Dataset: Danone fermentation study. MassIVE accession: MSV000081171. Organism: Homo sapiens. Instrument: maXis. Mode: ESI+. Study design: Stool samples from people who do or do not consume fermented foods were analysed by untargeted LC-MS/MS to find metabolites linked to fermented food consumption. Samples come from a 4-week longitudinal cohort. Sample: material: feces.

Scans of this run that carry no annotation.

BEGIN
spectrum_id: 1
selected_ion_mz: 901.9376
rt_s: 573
mz	relative abundance (%)
81.0637	2
87.0762	13
157.1826	2
175.1988	2
200.1921	2
203.2057	2
258.2621	2
287.2942	2
337.2306	3
371.3786	2
399.3916	3
475.4611	2
735.7628	2
841.9172	3
842.2341	2
842.5588	3
849.9081	2
878.9316	8
879.4323	14
879.9394	6
880.4412	2
898.0012	2
899.3815	2
899.4656	16
899.6168	2
899.9630	22
900.2851	2
901.9391	100
END

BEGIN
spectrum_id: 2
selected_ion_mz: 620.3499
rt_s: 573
mz	relative abundance (%)
81.0611	36
99.1186	31
117.1358	100
157.1616	23
157.1811	31
175.1967	55
215.2267	31
244.2583	26
247.9239	73
248.2591	27
267.2815	72
273.2898	31
291.3304	33
380.3931	42
389.3998	55
390.4084	28
409.4234	46
409.9278	38
438.4542	52
438.9565	30
447.4625	77
467.4860	30
467.9838	23
496.5175	56
505.5284	29
545.5804	28
563.5735	24
617.6497	28
END

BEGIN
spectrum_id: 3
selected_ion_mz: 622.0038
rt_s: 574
mz	relative abundance (%)
81.0612	56
99.1175	46
101.1349	24
117.1352	100
157.1831	28
175.1994	37
186.1937	42
215.2286	48
233.2641	52
244.2586	35
247.9223	92
267.2793	47
286.9666	27
302.3236	26
313.3215	25
331.3446	27
389.4021	31
409.4221	37
438.4533	49
447.4601	34
467.4897	29
496.5157	24
505.5235	34
563.5897	22
618.9835	40
619.3165	43
619.6007	69
619.6619	38
END

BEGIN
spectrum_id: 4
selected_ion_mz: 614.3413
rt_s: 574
mz	relative abundance (%)
81.0618	31
87.0764	55
99.1177	31
101.1352	25
108.1268	100
115.1197	46
117.1351	100
137.1586	39
157.1837	27
166.1910	76
175.1994	68
186.1974	26
195.8779	29
215.2285	72
233.2625	39
244.7576	19
273.2856	25
291.3310	15
389.3974	27
447.4658	36
503.5203	18
505.5309	31
563.5900	31
564.5909	16
611.6216	46
612.1161	17
612.1456	16
612.6419	37
END

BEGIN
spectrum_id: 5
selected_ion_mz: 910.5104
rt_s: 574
mz	relative abundance (%)
87.0774	32
100.1226	11
101.1354	10
108.1249	28
115.1184	38
117.1349	100
137.1548	19
157.1811	25
166.1895	26
175.1989	75
204.2314	21
233.2370	13
233.2627	45
233.7652	18
253.2812	11
262.2939	45
291.3241	34
349.3891	26
349.8936	10
365.2775	9
387.4306	12
407.4566	17
483.5323	21
505.5185	12
592.6085	10
715.8031	14
905.9608	10
907.9965	10
END

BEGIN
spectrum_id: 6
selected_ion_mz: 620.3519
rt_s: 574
mz	relative abundance (%)
87.0742	34
99.1170	40
117.1343	97
157.1675	48
175.1978	34
186.1916	45
215.2277	47
233.2647	42
244.2550	52
247.9198	81
248.2585	33
267.2821	41
273.2934	48
286.9650	34
302.3235	39
331.3525	36
371.3775	28
380.3902	53
380.8938	37
389.3983	61
409.4219	64
438.4588	56
447.4600	100
467.4912	43
467.9868	31
496.5186	72
505.5293	45
563.5932	44
END

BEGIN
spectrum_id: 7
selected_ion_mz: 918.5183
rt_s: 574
mz	relative abundance (%)
99.1173	53
101.1339	59
115.1184	43
117.1354	97
157.1819	27
175.1975	70
186.1957	35
215.2270	44
233.2629	59
244.2594	62
273.2899	57
273.7917	29
302.3212	57
331.3559	52
360.3872	25
360.8864	26
389.4027	37
447.4654	30
505.5280	52
563.5916	49
621.6525	48
679.7198	54
737.7842	60
790.2891	30
795.8459	54
853.9091	44
911.9718	28
916.9686	100
END

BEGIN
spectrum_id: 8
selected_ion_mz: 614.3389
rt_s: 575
mz	relative abundance (%)
81.0620	13
87.0766	43
99.1176	39
101.1363	16
108.1260	56
115.1178	21
117.1345	76
137.1589	37
157.1619	13
157.1832	23
166.1905	32
175.1982	100
186.1931	23
195.8783	34
204.2272	12
215.2336	39
224.2518	15
233.2641	52
244.2594	19
253.9446	12
273.2878	22
291.3240	22
292.9885	12
389.3989	30
447.4622	16
505.5336	13
611.6195	30
612.6357	19
END

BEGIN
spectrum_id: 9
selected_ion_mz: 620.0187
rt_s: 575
mz	relative abundance (%)
81.0610	97
99.1183	45
115.1199	37
117.1355	80
175.1991	46
186.1945	81
233.2617	52
244.2572	39
247.9230	100
248.2597	59
267.2779	78
273.2923	72
273.7887	48
302.3228	45
305.9873	35
313.3174	58
331.3353	48
389.3992	82
409.4210	73
409.9184	29
438.4542	91
438.9525	47
445.4464	31
447.4689	75
467.4890	51
505.5260	57
564.5992	28
617.6420	30
END

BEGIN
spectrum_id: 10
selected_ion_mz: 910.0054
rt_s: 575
mz	relative abundance (%)
87.0766	42
99.1179	42
101.1339	35
108.1236	20
115.1184	43
117.1352	100
137.1607	27
159.1986	22
166.1915	35
173.1805	12
175.1983	50
195.2227	24
204.2331	11
215.2233	11
224.7538	11
233.2623	48
233.7616	19
262.2948	30
291.3279	48
292.3283	17
349.3940	21
367.4033	14
378.4265	12
407.4520	27
715.8058	11
773.8528	13
863.9005	13
906.9970	12
END

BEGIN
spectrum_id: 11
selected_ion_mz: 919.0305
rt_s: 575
mz	relative abundance (%)
81.0619	31
87.0773	35
99.1185	52
101.1349	35
115.1189	43
117.1354	100
157.1823	42
175.1998	81
186.1947	37
215.2280	73
233.2619	43
244.2589	77
273.2915	71
302.3234	62
331.3505	32
360.3887	33
389.4212	35
447.4657	60
505.5326	64
563.5886	68
621.6541	71
622.6607	30
679.7159	63
737.7812	60
795.8431	73
853.9145	49
916.9755	78
917.4710	89
END

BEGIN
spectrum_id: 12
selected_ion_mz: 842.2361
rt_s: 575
mz	relative abundance (%)
87.0762	5
99.1188	8
117.1359	8
157.1817	10
215.2242	5
233.2645	7
291.3235	5
305.9856	5
325.3474	8
337.2295	5
389.4047	6
429.4225	4
467.4846	4
496.5123	9
505.5309	4
525.5591	5
554.5711	6
555.5917	5
583.6107	8
642.1841	4
679.7149	5
757.8190	6
785.1993	5
838.6024	4
839.8891	5
840.2564	26
840.5887	39
842.2399	100
END

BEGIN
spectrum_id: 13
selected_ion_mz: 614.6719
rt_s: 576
mz	relative abundance (%)
81.0620	31
87.0779	25
99.1166	26
101.1341	20
108.1268	80
115.1176	37
117.1359	80
137.1594	88
157.1654	30
157.1790	33
166.1928	52
175.2001	100
185.1877	23
186.1954	36
195.2276	32
195.8789	33
196.2136	21
206.2161	20
215.2279	40
233.2630	55
244.2596	25
291.3325	17
447.4622	39
505.5394	31
563.5906	18
611.6217	52
612.1233	23
612.6522	22
END

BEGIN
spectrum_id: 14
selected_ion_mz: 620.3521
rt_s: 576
mz	relative abundance (%)
81.0619	50
99.1182	55
108.1263	31
117.1349	100
157.1654	30
175.1959	40
215.2255	25
228.9045	28
233.2631	35
244.2617	33
247.9277	40
248.2574	33
267.2785	35
273.2905	61
302.3258	43
325.3419	35
351.3642	26
380.3942	55
389.3977	51
409.4199	44
438.4564	36
447.4641	64
467.4873	30
496.5171	28
505.5303	51
506.5223	24
526.0568	27
563.5908	45
END

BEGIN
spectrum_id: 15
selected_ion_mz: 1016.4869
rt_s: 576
mz	relative abundance (%)
612.1415	2
852.8680	2
930.9695	4
931.4774	6
931.9976	100
932.3932	2
932.5001	93
932.6370	4
932.9999	66
933.3086	2
933.5100	26
934.0191	8
1012.0309	6
1012.5502	2
1012.9946	3
END

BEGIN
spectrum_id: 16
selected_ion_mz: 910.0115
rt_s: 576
mz	relative abundance (%)
87.0759	22
99.1187	15
101.1341	22
108.1286	32
115.1193	36
117.1357	80
137.1580	9
157.1830	26
175.1990	71
176.2004	12
204.2324	10
215.2472	12
233.2638	100
233.7667	27
262.2954	29
262.8046	12
291.3237	19
291.8275	16
320.3542	10
349.3909	26
349.8878	9
407.4534	12
541.5967	11
577.7035	9
599.6608	15
657.7296	12
906.4944	15
907.9429	9
END

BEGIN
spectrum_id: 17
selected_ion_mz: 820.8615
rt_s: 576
mz	relative abundance (%)
81.1021	7
87.0754	8
99.1144	5
115.1195	5
117.1365	6
149.1848	5
157.1804	14
175.2020	6
176.2042	6
206.2140	5
233.2633	9
255.2558	6
337.2221	10
487.5099	6
532.5363	5
764.1411	6
775.8243	6
777.8140	6
797.8618	15
798.3572	11
801.6115	5
816.8956	11
817.3833	5
817.8897	9
817.9473	8
818.3895	28
818.8937	22
820.8639	100
END

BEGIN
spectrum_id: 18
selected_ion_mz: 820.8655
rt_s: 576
mz	relative abundance (%)
99.1173	18
117.1357	15
133.1361	5
157.1811	18
158.1800	4
166.1912	5
215.2433	9
233.2608	12
337.2260	4
353.3623	4
516.8690	4
649.7192	4
764.1385	5
764.8477	5
767.7959	4
797.8550	6
816.3735	7
816.8808	11
816.9161	11
817.2177	4
817.3470	5
817.3937	5
817.5658	4
817.8975	8
817.9472	5
818.3897	35
818.8911	32
820.8657	100
END

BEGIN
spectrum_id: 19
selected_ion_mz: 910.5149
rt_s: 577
mz	relative abundance (%)
87.0766	90
97.1000	12
99.1175	40
101.1365	20
108.1261	49
115.1186	27
117.1357	100
157.1872	10
159.1951	21
166.1920	14
175.2007	60
204.2290	12
233.2630	56
233.7665	18
253.2854	10
262.2987	26
289.3110	12
291.3295	26
329.8689	12
337.2324	12
347.3694	15
349.3909	11
657.7313	10
905.9846	14
907.9346	15
907.9927	12
908.4638	12
908.9578	14
END

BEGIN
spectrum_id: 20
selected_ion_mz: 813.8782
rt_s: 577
mz	relative abundance (%)
87.0766	9
99.1187	9
115.1154	6
117.1342	7
175.1997	9
183.0497	6
206.2229	9
215.2283	6
311.9901	5
325.3232	5
327.3422	5
337.2303	10
338.2432	9
339.2373	7
406.3698	7
447.3812	10
461.4082	10
463.4213	5
508.4292	5
534.4630	30
535.4735	94
536.4749	24
537.4763	5
632.6859	5
645.6115	5
777.8345	6
811.9263	14
813.8766	100
END

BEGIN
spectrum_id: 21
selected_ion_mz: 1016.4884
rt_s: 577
mz	relative abundance (%)
87.0766	4
204.1483	2
815.0654	2
842.2133	2
930.9716	5
931.4655	6
931.8831	2
932.0012	73
932.3708	3
932.5033	100
933.0000	46
933.4162	2
933.5084	27
933.9981	9
1012.0477	2
1012.4735	4
1012.5502	3
1013.0118	2
1013.0544	3
1014.0723	2
END

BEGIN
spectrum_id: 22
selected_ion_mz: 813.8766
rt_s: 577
mz	relative abundance (%)
87.0784	8
99.1242	4
157.1833	12
161.0504	4
186.1952	7
214.2197	4
215.2435	6
233.2621	4
235.2505	9
337.2344	5
434.3724	5
434.4117	8
435.3955	6
447.3867	7
448.3937	5
461.4045	7
462.4169	4
507.4691	7
508.4743	6
534.4664	23
535.4705	58
536.4807	26
707.7458	4
763.8088	6
811.8782	5
811.9227	5
812.3745	11
813.8803	100
END

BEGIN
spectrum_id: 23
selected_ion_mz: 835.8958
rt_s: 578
mz	relative abundance (%)
81.0624	14
87.0771	24
99.1184	18
117.1336	16
157.1836	22
175.2001	29
186.1968	12
233.2659	13
286.9673	13
325.3424	11
344.6898	13
371.3754	15
389.3945	11
409.4221	17
409.9279	14
438.4614	13
447.4625	15
467.4855	13
496.5172	24
525.5419	12
555.0756	11
583.6139	18
612.6530	12
679.7209	13
795.8411	23
833.4119	13
833.9169	18
835.8977	100
END

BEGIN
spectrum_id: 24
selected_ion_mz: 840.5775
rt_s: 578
mz	relative abundance (%)
87.0781	28
117.1357	16
157.1824	15
186.1919	16
267.2734	12
337.2351	23
352.3743	13
389.4101	13
438.4568	21
467.4857	18
525.5497	16
554.5781	15
555.0842	15
563.5873	13
583.6174	20
679.7159	13
737.7903	20
783.1639	17
783.4848	13
783.8301	27
784.1689	14
836.3943	100
836.8986	76
837.3989	21
837.9069	15
838.9004	12
838.9293	15
840.5865	68
END

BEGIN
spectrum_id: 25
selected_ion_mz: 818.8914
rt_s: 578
mz	relative abundance (%)
87.0766	15
99.1176	27
115.1195	14
157.1848	31
175.1503	15
175.1991	16
233.2610	47
447.3847	18
448.3936	12
487.5060	14
535.4717	65
536.4781	51
583.6106	14
792.3516	12
797.8572	19
798.3575	43
798.8680	15
814.8527	76
814.8846	75
815.3425	59
815.8833	100
815.9470	32
816.3026	15
816.3706	69
816.5426	14
816.8840	81
817.3568	17
818.8896	57
END

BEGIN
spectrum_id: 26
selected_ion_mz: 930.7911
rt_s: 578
mz	relative abundance (%)
87.0607	16
99.0987	5
117.1123	12
175.1638	10
186.1537	5
233.2166	8
302.2664	6
389.3215	8
447.3768	12
505.4272	11
563.4835	13
621.5380	16
622.5419	9
679.5861	18
680.5980	7
737.6434	14
738.6456	8
795.6924	19
796.6919	7
853.7353	11
907.7886	7
911.8035	7
920.8329	7
921.3334	7
927.3730	8
928.3172	22
928.8268	33
930.8022	100
END

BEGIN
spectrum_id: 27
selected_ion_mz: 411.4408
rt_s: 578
mz	relative abundance (%)
95.1019	10
109.0881	7
109.1258	9
131.1096	13
135.1441	12
139.0794	6
147.1441	11
155.1190	6
163.1449	22
172.1540	7
175.0244	9
186.2225	12
197.7897	6
198.9870	6
217.2274	6
228.1760	6
273.0685	7
276.3286	6
284.3547	7
285.9963	6
289.3426	6
309.3214	6
337.2610	11
360.8984	6
409.2237	6
409.3845	8
409.4562	9
411.4407	100
END

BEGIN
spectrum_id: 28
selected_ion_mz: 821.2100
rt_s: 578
mz	relative abundance (%)
99.0987	7
115.0949	10
117.1140	15
157.1522	18
158.1545	4
175.1671	5
206.1765	10
215.2012	5
233.2198	8
235.2095	6
262.2602	5
264.2304	6
282.2649	4
313.2634	4
322.2840	5
537.4557	5
652.6249	5
765.0004	5
798.1960	9
798.6991	13
817.2182	7
817.7206	7
817.7717	7
818.2396	22
818.5505	6
818.7366	34
819.2301	19
821.2101	100
END

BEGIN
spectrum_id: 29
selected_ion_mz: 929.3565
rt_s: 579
mz	relative abundance (%)
87.0595	24
99.0981	9
117.1116	8
175.1678	8
233.2185	16
313.2618	7
331.2765	9
389.3214	10
447.3797	12
505.4307	22
563.4839	19
621.5353	31
622.5396	7
679.5895	24
680.5962	6
737.6414	26
738.6451	8
795.6995	22
796.7047	14
853.7475	14
854.7593	9
907.7799	9
908.2833	7
908.7872	9
911.7933	9
926.8527	11
927.3631	8
929.3453	100
END

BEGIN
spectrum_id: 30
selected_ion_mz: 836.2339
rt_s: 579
mz	relative abundance (%)
99.0998	28
101.1166	15
117.1128	29
157.1334	9
157.1515	19
175.1665	20
233.2253	9
267.2247	14
302.2639	14
305.9297	11
313.2513	10
337.1755	16
389.3203	12
409.3514	12
447.3788	17
505.4312	14
525.9535	14
583.5132	13
612.5262	12
621.5392	12
642.0534	13
671.0894	11
679.5938	11
737.6432	10
833.2563	14
833.7670	13
834.2634	16
836.2433	100
END

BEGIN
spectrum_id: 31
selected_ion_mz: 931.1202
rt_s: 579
mz	relative abundance (%)
87.0444	14
99.0802	5
101.0941	10
117.0909	9
157.1244	8
175.1328	6
389.2580	7
447.2948	8
505.3310	7
563.3728	8
621.4142	12
622.4205	5
679.4659	8
680.4680	5
737.4967	9
738.5023	6
795.5527	11
796.5517	5
853.5839	6
907.6188	5
908.1210	8
908.6138	4
921.1674	6
927.1854	6
928.1445	23
928.6481	23
929.1640	82
931.1283	100
END

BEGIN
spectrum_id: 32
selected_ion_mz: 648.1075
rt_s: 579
mz	relative abundance (%)
81.0311	2
233.1767	3
286.1884	3
305.8784	2
337.1037	100
338.1053	17
381.2220	2
389.2688	3
409.2617	2
447.2938	3
448.2969	3
496.3286	3
645.4589	3
646.4294	6
648.1131	40
END

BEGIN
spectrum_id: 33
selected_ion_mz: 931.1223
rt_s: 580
mz	relative abundance (%)
87.0444	12
99.0800	3
101.0957	3
117.0907	4
233.1734	3
371.2461	2
447.2974	3
505.3370	5
563.3751	4
621.4163	6
679.4514	5
737.5150	4
738.5127	4
795.5477	4
796.5415	2
854.5958	3
907.6118	5
908.1152	5
909.1229	3
911.6203	3
920.6456	2
927.2027	2
927.6799	3
928.1460	26
928.6447	31
929.0386	2
929.1652	49
931.1216	100
END

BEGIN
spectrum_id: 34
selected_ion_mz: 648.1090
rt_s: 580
mz	relative abundance (%)
99.0799	3
115.0759	4
117.0905	7
215.1492	5
227.2050	6
228.1525	2
337.1039	100
338.1095	11
371.2374	4
371.7401	3
389.2551	3
409.2691	3
438.2939	3
447.3125	2
505.3361	3
561.3585	3
563.4048	3
612.4126	3
617.4485	3
644.4559	2
645.4164	2
645.4458	2
645.4883	5
646.1184	4
646.1606	3
646.4284	6
646.5153	4
648.1102	66
END

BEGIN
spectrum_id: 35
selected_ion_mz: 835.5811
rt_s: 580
mz	relative abundance (%)
81.0301	7
99.0795	8
115.0735	8
117.0914	12
159.1374	7
215.1435	7
233.1721	10
273.1830	8
305.8698	7
337.0991	8
364.2476	7
389.2522	11
409.2642	8
438.2858	12
447.2935	8
487.3233	7
525.8588	8
554.3781	11
583.3958	8
583.8983	9
612.9173	8
621.4245	10
641.4410	7
737.4976	7
783.8684	8
833.1151	12
833.5984	18
835.5779	100
END

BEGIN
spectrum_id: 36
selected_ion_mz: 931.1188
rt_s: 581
mz	relative abundance (%)
87.0428	10
117.0894	2
175.1318	3
200.1179	2
203.1281	2
389.7677	2
447.2919	3
476.8303	1
505.3411	2
563.3736	4
621.4189	3
679.4623	3
737.4984	4
795.5414	3
796.5458	2
853.5855	2
878.5854	1
907.6198	7
908.1202	7
908.6174	2
909.1304	3
911.6265	1
927.1794	2
928.1415	20
928.6456	28
929.0666	2
929.1556	32
931.1227	100
END

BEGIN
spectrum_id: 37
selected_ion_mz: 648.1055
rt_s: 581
mz	relative abundance (%)
87.0434	3
115.0744	3
117.0899	6
175.1291	3
176.1404	3
186.1221	6
215.1427	3
233.1716	2
244.1636	3
267.1818	5
273.1888	4
287.1974	2
302.2122	4
309.7043	2
325.2224	3
337.1044	100
338.1032	8
344.9038	4
409.2684	2
505.3339	4
554.8862	2
563.3734	3
621.4185	5
628.7689	4
641.1144	3
645.4683	4
646.4191	5
648.1046	61
END

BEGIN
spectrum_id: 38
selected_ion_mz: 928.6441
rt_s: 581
mz	relative abundance (%)
81.0306	8
87.0444	35
99.0817	10
117.0902	13
244.1662	9
389.2538	11
417.2456	10
447.2965	8
505.3320	15
563.3810	25
621.4208	13
622.4178	11
677.4360	8
679.4701	18
737.4928	15
795.5585	14
843.5560	11
844.0748	10
853.5906	13
878.5890	8
907.6258	36
908.1154	45
908.6285	19
925.6524	8
926.1552	10
926.6345	10
926.7034	8
928.6456	100
END

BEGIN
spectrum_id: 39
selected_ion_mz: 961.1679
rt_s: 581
mz	relative abundance (%)
81.0295	2
87.0431	2
175.1371	2
177.1152	2
337.1064	5
429.2859	2
445.2930	2
447.2908	3
677.3428	2
677.4473	2
679.4665	2
737.4971	5
795.5480	4
853.5789	3
912.5823	2
932.1633	3
933.6768	2
957.1776	4
957.6865	9
957.9857	2
958.1801	14
958.3398	4
958.6896	12
959.0233	2
959.1946	8
959.4710	2
959.6648	25
961.1721	100
END

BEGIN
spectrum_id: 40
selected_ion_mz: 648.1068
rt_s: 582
mz	relative abundance (%)
81.0322	5
99.0799	5
117.0903	6
175.1358	4
186.1225	6
206.1393	2
215.1452	9
233.1736	3
244.1673	2
247.8268	4
267.1746	4
273.1872	2
286.8604	3
305.8681	3
337.1042	86
338.1071	10
379.2446	2
387.2365	2
389.2499	3
429.2772	3
438.2848	2
445.2800	2
447.2878	2
505.3324	3
563.3802	2
645.4995	2
646.4515	5
648.1063	100
END

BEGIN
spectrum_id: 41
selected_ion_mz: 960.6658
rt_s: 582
mz	relative abundance (%)
87.0437	2
99.0819	3
117.0903	3
175.1297	2
331.2084	3
337.1025	2
389.2467	3
445.2738	1
447.3039	2
505.3382	2
621.4131	2
622.4149	2
679.4597	3
737.4974	2
793.5469	2
795.5438	3
853.5895	2
854.5958	2
911.6398	1
912.6224	3
936.6376	2
956.7380	1
957.1627	3
957.6650	6
958.1879	11
958.3221	3
958.6914	13
960.6664	100
END

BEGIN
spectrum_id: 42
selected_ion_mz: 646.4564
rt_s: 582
mz	relative abundance (%)
81.0313	20
101.0972	17
115.0739	9
117.0892	12
175.1318	11
186.1244	9
206.1410	9
215.1441	14
233.1713	8
267.1758	12
286.8604	9
305.8701	8
337.1043	100
361.2347	8
363.9137	11
380.2584	9
389.2501	11
409.2617	8
438.3011	10
447.2889	12
487.3222	8
505.3363	10
506.3352	9
563.3848	11
643.4481	8
643.4895	14
646.4476	19
END

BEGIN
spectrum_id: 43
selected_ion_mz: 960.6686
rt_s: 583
mz	relative abundance (%)
99.0798	2
101.0967	1
117.0908	2
175.1302	1
331.2180	1
447.2930	1
505.3501	1
563.3763	2
564.3787	1
621.4225	2
677.4600	1
679.4650	3
737.5033	2
793.5206	1
795.5479	3
796.5499	1
853.5917	2
911.6378	2
931.6248	1
950.1829	1
956.7041	1
957.1912	3
957.6768	5
957.9734	1
958.0122	1
958.1888	13
958.6896	18
960.6666	100
END

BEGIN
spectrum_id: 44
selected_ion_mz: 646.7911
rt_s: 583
mz	relative abundance (%)
81.0318	8
99.0807	13
115.0747	7
117.0900	10
175.1306	13
186.1242	12
215.1439	9
233.1749	9
244.1647	6
247.8305	8
267.1792	13
273.1868	10
302.2063	7
337.1038	100
338.1057	7
389.2473	11
438.2883	9
447.2892	10
467.3094	6
608.4175	8
619.3954	7
621.4124	11
646.7888	7
END

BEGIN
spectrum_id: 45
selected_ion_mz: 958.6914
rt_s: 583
mz	relative abundance (%)
99.0785	15
117.0928	18
157.1236	15
175.1319	22
233.1788	13
337.1053	11
445.2924	10
447.2958	18
505.3394	13
561.3613	20
563.3719	18
621.3761	9
621.4316	16
679.4650	16
737.5076	22
795.5530	23
796.5414	15
853.5933	15
854.5884	10
872.5666	12
873.5723	9
911.6375	12
951.6439	9
954.5894	11
956.2100	10
956.7031	14
957.1792	17
958.6830	100
END

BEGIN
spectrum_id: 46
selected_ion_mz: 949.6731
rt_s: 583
mz	relative abundance (%)
87.0451	11
101.0967	16
117.0900	41
175.1318	32
215.1500	15
233.1723	16
244.1676	24
273.1877	27
302.2060	20
302.7127	21
313.1971	19
365.1364	15
389.2526	17
418.2896	13
563.3763	15
621.4249	12
679.4520	13
735.4909	15
737.5037	25
795.5344	12
911.6185	14
945.5397	11
945.6459	88
946.1463	100
946.6470	64
947.1548	20
947.6689	14
947.6975	14
END

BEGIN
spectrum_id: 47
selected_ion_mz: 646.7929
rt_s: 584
mz	relative abundance (%)
81.0308	18
87.0418	12
99.0796	22
101.0960	12
117.0921	43
157.1033	13
157.1216	13
175.1318	17
186.1258	23
228.8163	11
233.1789	21
244.1709	17
247.8295	22
267.1758	15
273.1882	10
286.8600	12
302.2083	13
302.7078	12
305.8709	20
325.2198	14
337.1058	100
438.2912	17
447.2907	10
467.3108	14
505.3368	13
563.3748	15
621.4167	10
646.7929	18
END

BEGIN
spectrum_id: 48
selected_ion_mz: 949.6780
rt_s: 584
mz	relative abundance (%)
87.0439	13
101.0947	17
115.0741	21
117.0899	50
159.1374	13
175.1320	50
186.1261	12
215.1441	16
233.1732	29
235.1573	11
244.1651	18
273.1888	33
302.2129	17
331.2290	15
371.2406	11
503.3189	11
563.3762	24
621.4301	18
679.4697	19
737.4932	15
795.5366	19
853.5803	12
911.6333	24
945.1300	12
945.6429	98
946.1488	100
946.6437	57
947.1483	25
END

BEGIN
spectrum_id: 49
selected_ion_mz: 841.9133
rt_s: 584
mz	relative abundance (%)
175.1306	3
186.1253	6
233.1749	5
244.1665	3
337.1028	7
363.9173	3
409.2670	4
447.2947	3
467.3000	4
467.8162	3
468.3145	3
496.3362	6
525.3480	5
554.3674	3
583.3900	3
583.9022	3
621.4169	3
677.5192	8
679.4669	5
737.4954	5
758.0137	3
758.5378	4
821.0392	3
838.6079	4
838.9412	4
839.9308	17
840.2723	18
841.9169	100
END

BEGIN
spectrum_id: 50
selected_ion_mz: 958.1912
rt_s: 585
mz	relative abundance (%)
87.0427	4
99.0801	4
117.0896	10
175.1319	6
186.1234	4
233.1738	8
313.1983	3
389.2529	7
447.2928	5
505.3306	7
563.3748	9
564.3813	4
621.4204	9
622.4221	4
679.4568	12
680.4655	4
737.5031	9
795.5558	10
796.5440	5
853.5842	7
854.5854	5
873.0763	3
911.6259	7
912.6478	6
955.6483	4
955.7092	7
956.2069	7
958.1895	100
END

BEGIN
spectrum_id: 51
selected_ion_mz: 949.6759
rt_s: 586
mz	relative abundance (%)
87.0436	22
99.0802	25
101.0955	59
117.0897	60
157.1219	27
175.1315	78
215.1464	34
233.1750	44
244.1685	28
273.1879	59
302.2061	49
331.2316	29
447.2875	30
505.3311	26
563.3824	24
621.4249	32
679.4512	34
737.5021	38
795.5524	33
796.5468	29
853.5864	31
854.5928	27
911.6246	23
945.6408	97
946.1428	100
946.6484	78
947.1415	31
947.6494	22
END
